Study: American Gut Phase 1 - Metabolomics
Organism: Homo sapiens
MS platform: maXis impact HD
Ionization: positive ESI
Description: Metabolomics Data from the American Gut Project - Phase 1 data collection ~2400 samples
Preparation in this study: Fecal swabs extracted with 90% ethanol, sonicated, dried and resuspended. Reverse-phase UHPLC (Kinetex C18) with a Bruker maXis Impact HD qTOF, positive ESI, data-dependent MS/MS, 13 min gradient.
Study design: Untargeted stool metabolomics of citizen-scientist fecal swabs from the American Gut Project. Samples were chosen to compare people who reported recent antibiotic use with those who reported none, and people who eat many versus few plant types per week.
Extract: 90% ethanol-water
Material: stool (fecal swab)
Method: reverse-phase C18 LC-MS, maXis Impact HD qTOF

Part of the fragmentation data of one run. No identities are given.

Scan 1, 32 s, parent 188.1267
Top (>50%)	142.1245, 188.1287
Mid (5-20%)	84.0771, 97.9707, 102.0551, 121.9651, 124.1176, 128.1101, 142.0876, 145.9312, 145.9528, 146.1301, 146.9644, 147.1142, 163.9417, 171.0983, 181.0341, 181.9759
Low (<5%)	86.0613, 100.9586, 116.0741, 116.0863, 120.9752, 122.0971, 123.9449, 130.0888, 141.9039, 147.9943, 153.9547, 170.0579, 179.0267, 181.9515

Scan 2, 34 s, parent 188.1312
Top (>50%)	142.1222
Mid (5-20%)	130.0482, 143.9931, 146.9984, 147.1198, 158.9634
Low (<5%)	84.9586, 102.0551, 105.9156, 117.9329, 128.9444, 143.1231, 158.9913, 159.9669, 163.9375, 170.0609

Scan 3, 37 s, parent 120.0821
Top (>50%)	120.0810
Mid (5-20%)	78.9828, 91.0550, 93.0690, 102.0528

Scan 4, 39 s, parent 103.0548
Top (>50%)	103.0541
Low (<5%)	85.0285

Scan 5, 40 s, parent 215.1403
Top (>50%)	116.0704
High (20-50%)	215.1390
Mid (5-20%)	120.0457, 157.9729, 164.0701, 165.0048, 170.0681, 201.9289
Low (<5%)	133.9205, 182.1013, 195.0819

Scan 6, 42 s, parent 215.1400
Top (>50%)	116.0718, 215.1380
Mid (5-20%)	117.0779, 154.9344, 182.0920, 192.0656
Low (<5%)	84.0826, 125.0035, 141.0004, 171.0665, 190.9832, 202.8738

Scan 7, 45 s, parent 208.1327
Top (>50%)	121.0664, 208.1359
Mid (5-20%)	93.0705, 122.0674, 146.0606, 149.0940, 160.0547, 167.9786, 184.9924

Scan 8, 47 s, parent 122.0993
Top (>50%)	122.0957
High (20-50%)	103.0562
Mid (5-20%)	77.0391, 90.9497, 115.9442

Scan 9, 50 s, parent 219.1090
Top (>50%)	217.1073, 219.1105
High (20-50%)	90.0551, 184.0992, 194.9974
Mid (5-20%)	88.0376, 118.0774, 124.0778, 126.9796, 136.9529, 139.1008, 145.0730, 163.0359, 166.0674, 174.1148, 194.9410, 202.1031, 213.8839, 215.0334

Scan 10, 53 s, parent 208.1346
Top (>50%)	121.0650, 208.1333
Mid (5-20%)	77.0571, 89.0624, 103.0788, 122.0698, 163.0996, 191.0872
Low (<5%)	84.0778, 87.0469, 104.0445, 105.0465, 110.0692, 113.9611, 118.0708, 123.1558, 125.0092, 130.0571, 143.9951, 147.0419, 150.0887, 151.0986, 165.1122, 166.9577, 182.9132, 184.9799, 186.9645, 193.0396, 195.1175

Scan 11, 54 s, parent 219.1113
Top (>50%)	217.1037, 219.1119
Mid (5-20%)	85.0643, 106.0021, 124.0767, 132.0985, 132.9917, 141.0887, 145.9777, 149.0085, 158.9768, 160.0617, 163.0456, 168.9156, 171.9783, 173.1104, 175.0837, 176.9857, 186.0285, 191.0260, 193.0146, 201.0533, 202.1187
Low (<5%)	154.9424, 184.1000, 208.1170

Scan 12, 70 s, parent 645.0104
Top (>50%)	140.0736, 207.0508, 471.1697, 641.5163, 645.0151
High (20-50%)	203.1430, 207.1020, 213.9659, 309.1395, 318.8490, 322.2208, 356.8511, 386.9489, 428.0716, 438.8795, 516.2515, 546.3636, 567.9158, 580.5052
